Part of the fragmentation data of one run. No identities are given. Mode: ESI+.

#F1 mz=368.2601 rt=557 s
368.257 999
366.756 59
366.264 137
351.261 40
338.210 43
337.274 41
337.204 180
326.279 41
325.206 60
320.199 43
307.236 42
243.143 58
237.144 70
223.050 52
203.170 45
173.134 48
149.011 46
133.098 40
131.002 63
130.968 42
109.100 39
81.067 124

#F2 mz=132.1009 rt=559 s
132.102 975
122.963 43
121.963 401
114.966 46
113.958 89
112.991 41
111.016 46
107.022 61
90.946 31
88.038 48
87.099 115
86.095 999

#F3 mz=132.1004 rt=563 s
132.100 999
123.965 74
122.013 41
121.967 62
114.966 36
113.960 47
107.847 41
97.006 105
87.097 38
86.094 698
82.923 39

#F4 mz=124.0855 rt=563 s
124.085 999
107.042 36

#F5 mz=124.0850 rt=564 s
124.086 999
116.974 115
99.942 144
84.041 82
83.058 103
80.048 144
76.025 123

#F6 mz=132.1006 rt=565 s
132.100 776
121.965 163
115.963 42
113.963 82
109.016 58
87.097 50
86.094 999

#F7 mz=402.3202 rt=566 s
400.278 819
384.269 324
359.218 333
358.729 324
355.340 248
347.172 273
345.201 222
340.238 230
337.203 248
321.236 487
239.165 999
229.192 222
193.101 230
191.112 239
189.162 248
171.136 299
149.006 299
133.905 265
122.105 265
98.103 282
97.097 256
86.091 230

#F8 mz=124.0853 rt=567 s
124.085 999
113.958 88
83.060 80

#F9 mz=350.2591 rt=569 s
350.258 975
348.260 33
332.289 140
331.286 319
331.212 132
314.276 311
313.275 999
313.206 107
257.249 65
240.240 133
239.238 548
231.143 173
223.049 100
123.117 45
121.032 84
112.027 240
109.100 69
97.100 43
95.082 62
85.099 95
83.083 43
81.068 44

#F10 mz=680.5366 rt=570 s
516.401 23
515.899 76
515.398 108
354.270 143
353.267 999
350.760 56
350.259 121
231.143 39

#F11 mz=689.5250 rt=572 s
524.385 133
523.883 114
523.381 132
477.251 90
405.213 101
403.214 252
363.245 81
362.242 112
360.748 86
360.245 358
359.746 286
359.245 752
358.749 385
358.244 999
356.276 103
355.273 308
354.271 314
353.265 130
347.189 74
313.275 173
240.131 122
239.237 196

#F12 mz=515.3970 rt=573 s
515.397 191
405.248 39
387.243 83
370.778 21
352.253 45
351.765 36
351.263 106
350.761 509
350.258 999
332.219 26
331.214 129
315.207 25
313.207 112
295.198 42
240.150 23
231.144 210
223.050 108
149.009 25
142.025 26
131.000 62
112.027 265
95.083 33

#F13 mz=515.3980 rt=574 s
515.397 165
405.256 39
388.247 26
387.242 84
351.262 70
350.762 450
350.259 999
337.257 21
332.216 27
331.215 125
313.206 83
232.145 34
231.145 281
223.049 73
149.011 32
130.999 25
121.033 23
112.026 218
81.068 25

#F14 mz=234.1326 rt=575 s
221.221 76
212.138 79
189.996 247
189.003 86
188.000 999
187.965 79
187.001 135
186.003 82
169.982 119
167.140 99
165.989 73
164.984 293
162.986 79
146.960 79
129.991 82
123.115 82
119.962 92
116.959 132
113.996 158
109.102 73
97.097 109
85.098 237

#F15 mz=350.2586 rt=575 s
350.259 999
348.259 60
332.288 64
331.285 198
331.216 83
315.280 30
314.278 112
313.274 408
313.209 42
257.247 34
240.240 59
239.237 274
231.143 134
223.049 49
131.001 33
121.033 47
112.027 160
109.100 28
97.100 26
95.084 25
85.097 56
81.068 23

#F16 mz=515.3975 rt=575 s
515.399 185
513.358 60
405.253 34
387.242 45
352.257 23
351.259 97
350.761 351
350.260 999
331.215 83
313.205 83
295.194 32
231.143 228
223.050 105
149.015 37
131.001 42
121.031 22
112.027 146

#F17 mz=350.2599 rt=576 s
350.260 999
348.258 165
332.279 38
332.230 19
331.281 38
331.217 208
327.772 22
314.206 22
313.275 288
313.201 90
295.190 23
239.238 107
231.145 118
223.046 100
149.008 34
139.077 19
130.999 80
123.116 35
121.033 51
112.027 335
109.102 35
95.084 45

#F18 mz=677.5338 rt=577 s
675.473 42
516.399 63
515.901 226
515.399 556
512.906 32
512.393 53
387.241 44
354.266 34
353.266 793
351.262 79
350.761 274
350.259 707
349.271 83
348.261 239
347.257 999
331.218 146
313.209 66
307.263 49
295.195 51
231.144 119
223.050 61
131.000 31

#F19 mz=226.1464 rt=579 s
223.799 115
214.125 96
212.762 103
212.135 816
205.012 115
203.260 163
203.129 820
194.126 235
174.007 111
167.025 434
150.013 115
149.012 999
132.008 107
130.999 290
125.128 151
109.098 131
86.976 103
86.101 119
85.099 92
83.082 107
82.951 92
81.068 223

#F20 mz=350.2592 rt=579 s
350.259 999
348.262 61
332.289 90
331.284 320
331.215 178
315.272 35
314.276 148
313.273 603
313.207 165
295.189 42
275.258 47
257.248 60
240.240 72
239.238 420
231.145 71
223.049 59
131.000 61
112.027 133
109.099 32
95.083 112
85.098 64
81.066 43

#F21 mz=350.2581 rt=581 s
350.258 999
348.260 42
332.292 85
331.283 281
331.215 203
314.279 71
314.212 66
313.274 527
313.209 144
295.191 56
240.247 41
239.238 315
231.142 88
223.050 79
167.026 38
149.011 124
131.000 49
123.115 58
112.028 43
95.082 67
85.101 37
81.068 99

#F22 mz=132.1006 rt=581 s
132.101 739
123.969 48
121.966 321
121.946 52
113.962 48
112.986 30
87.096 46
86.094 999
86.008 98

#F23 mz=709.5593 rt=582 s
541.916 20
541.410 23
528.406 23
381.290 29
380.286 216
379.282 862
377.266 43
354.270 221
353.266 999
184.073 36

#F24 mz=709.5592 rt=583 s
541.913 25
541.411 44
528.908 30
528.406 54
381.288 24
380.286 199
379.282 879
376.274 25
363.770 37
363.267 81
355.272 22
354.270 205
353.267 999
350.262 25

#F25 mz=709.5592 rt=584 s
541.411 32
528.904 24
528.405 40
381.287 27
380.285 189
379.282 868
363.266 38
355.269 26
354.270 213
353.267 999

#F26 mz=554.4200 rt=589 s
554.422 206
413.263 31
395.242 23
378.267 27
377.777 22
377.278 75
376.776 496
376.274 999
357.232 67
340.222 38
339.222 164
321.211 31
265.252 28
244.152 261
223.050 50
149.009 39
131.001 28
112.027 149

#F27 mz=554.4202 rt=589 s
554.425 152
413.252 23
378.766 21
378.273 24
377.780 22
377.274 111
376.777 335
376.274 999
357.233 59
340.221 33
339.221 153
321.209 65
265.254 32
244.153 272
223.051 107
131.000 53
112.027 130
97.098 23

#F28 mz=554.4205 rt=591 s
554.422 176
552.540 43
552.405 28
551.404 52
378.279 52
377.763 35
377.280 77
376.777 406
376.275 999
357.234 53
340.224 37
339.221 173
321.205 28
265.254 29
245.155 36
244.151 183
244.098 25
223.050 92
163.146 32
131.002 27
121.031 30
112.027 36

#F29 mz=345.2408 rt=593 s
345.241 999
309.279 7

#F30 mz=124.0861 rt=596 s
124.085 999
113.957 38

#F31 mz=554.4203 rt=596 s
554.421 257
552.391 33
397.286 22
395.247 30
377.773 28
377.277 129
376.775 598
376.273 999
357.231 80
340.221 57
339.284 37
339.222 221
322.207 23
321.209 92
244.154 138
223.050 58
207.134 74
198.127 24
149.009 24
130.999 31
121.101 22
121.031 24

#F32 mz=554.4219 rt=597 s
554.423 308
396.796 35
395.249 32
378.773 25
378.264 33
377.776 30
377.277 57
376.776 436
376.274 999
357.231 49
340.223 65
339.288 43
339.220 213
321.207 59
244.152 110
223.044 21
207.134 44
131.002 21
112.026 56
95.085 31

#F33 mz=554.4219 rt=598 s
554.421 280
552.523 46
551.330 42
413.260 39
377.272 105
376.777 601
376.276 999
357.237 220
339.288 47
339.223 321
323.295 35
265.250 55
246.166 35
244.150 199
223.048 49
219.128 34
207.133 79
205.198 37
181.107 37
149.009 51
131.003 47
107.088 38

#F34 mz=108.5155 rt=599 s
98.511 999
89.505 264
87.003 442
86.505 108
80.936 48

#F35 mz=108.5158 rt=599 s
100.364 75
98.510 999
96.008 230
89.507 165
87.503 97
87.003 381
86.505 111

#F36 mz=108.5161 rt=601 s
98.513 999
96.010 140
91.558 86
87.004 109

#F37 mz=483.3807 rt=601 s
483.383 999
481.369 262
481.307 29
455.395 16
454.374 16
453.369 24
447.347 27
403.217 16
398.255 16
383.336 33
364.241 15
305.254 24
303.273 16
302.216 16
269.205 19
251.203 20
220.857 16
187.024 15
185.207 21
182.083 18
147.115 14
127.016 16

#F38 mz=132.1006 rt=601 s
132.102 742
123.959 97
121.965 412
103.946 45
97.010 94
86.093 999
85.062 47

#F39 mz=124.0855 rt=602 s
124.084 999
120.973 46

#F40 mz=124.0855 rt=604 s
124.085 999
116.972 41
100.028 61
83.926 61

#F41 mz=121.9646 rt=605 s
121.965 999
108.944 61
103.955 50

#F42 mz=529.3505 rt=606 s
529.351 999
527.374 20
527.334 48
526.308 34
508.296 36
422.920 18
395.770 20
386.783 22
351.240 19
342.308 65
341.303 119
297.279 16
263.209 24
219.102 18
211.114 18
197.083 28
194.088 17
193.125 15
177.062 15
165.037 17
124.032 17
119.082 18

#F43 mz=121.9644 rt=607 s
121.964 999
102.913 31
100.941 39

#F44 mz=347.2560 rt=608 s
347.256 999
345.240 133

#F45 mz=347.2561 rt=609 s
347.255 999
345.240 143

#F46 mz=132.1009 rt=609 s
132.100 999
123.959 75
121.966 652
113.961 72
112.018 51
100.009 106
90.900 46
86.095 461
74.918 27

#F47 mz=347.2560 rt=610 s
347.256 999
345.239 117

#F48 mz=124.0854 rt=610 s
124.085 999
116.966 66
115.959 64

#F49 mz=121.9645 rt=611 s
121.965 999
113.958 63
103.952 156
80.940 111

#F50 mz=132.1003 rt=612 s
132.101 999
123.959 56
121.964 674
110.011 40
109.921 20
106.013 34
105.936 36
97.007 40
88.001 43
87.094 37
86.094 708

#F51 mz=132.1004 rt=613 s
132.101 654
123.962 81
122.966 50
121.965 354
120.024 41
115.960 32
111.015 25
109.015 63
106.013 36
87.094 41
86.094 999

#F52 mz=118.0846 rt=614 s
118.085 999
117.961 228
116.971 100

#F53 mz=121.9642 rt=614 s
121.964 999
99.942 52

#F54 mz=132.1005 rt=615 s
132.100 999
123.963 152
121.962 355
115.961 81
113.962 68
112.022 137
100.014 58
98.937 28
87.095 43
86.093 899

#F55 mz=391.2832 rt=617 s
391.281 999
389.273 142
381.277 39
377.293 34
369.279 37
368.789 49
353.240 34
348.257 32
347.256 37
345.211 54
343.257 40
339.754 46
310.168 36
241.019 34
223.133 39
204.137 31
177.113 52
159.119 36
143.899 48
139.057 34
138.103 36
109.096 37

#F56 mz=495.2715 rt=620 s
495.272 999
493.392 50
493.348 51
493.275 73
492.373 56
482.230 43
475.374 54
462.276 41
416.795 41
405.960 41
346.288 58
346.154 50
323.236 45
277.230 44
215.810 50
184.072 56
183.129 49
170.109 40
168.045 83
139.112 44
135.119 40
132.101 40

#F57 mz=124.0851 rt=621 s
124.086 999
122.056 64
83.058 47
78.028 69

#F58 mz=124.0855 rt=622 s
124.085 999
115.963 28
96.043 45
84.041 38

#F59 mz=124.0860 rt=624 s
124.086 999
113.958 39
105.954 41
96.997 96
83.057 96
78.031 51

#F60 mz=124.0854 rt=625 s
124.087 999
119.948 72
82.920 53
81.053 46

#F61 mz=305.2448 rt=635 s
305.249 999
303.014 59
288.047 114
287.273 62
287.232 66
267.216 111
247.192 80
217.183 132
212.232 87
175.117 90
173.138 142
168.089 73
135.115 101

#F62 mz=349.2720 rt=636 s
349.273 999
347.257 392
347.221 45
327.141 11
306.259 12
305.251 22
303.217 10
288.190 15
274.173 12
228.202 11
203.137 18
195.138 13
187.990 14
173.133 19
167.100 14
153.123 12
151.067 11
149.023 13
112.118 12
107.080 9
95.895 14
81.067 12

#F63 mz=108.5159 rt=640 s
98.012 999
87.003 742
85.006 799

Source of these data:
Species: Mus musculus
Mass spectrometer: maXis
Preparation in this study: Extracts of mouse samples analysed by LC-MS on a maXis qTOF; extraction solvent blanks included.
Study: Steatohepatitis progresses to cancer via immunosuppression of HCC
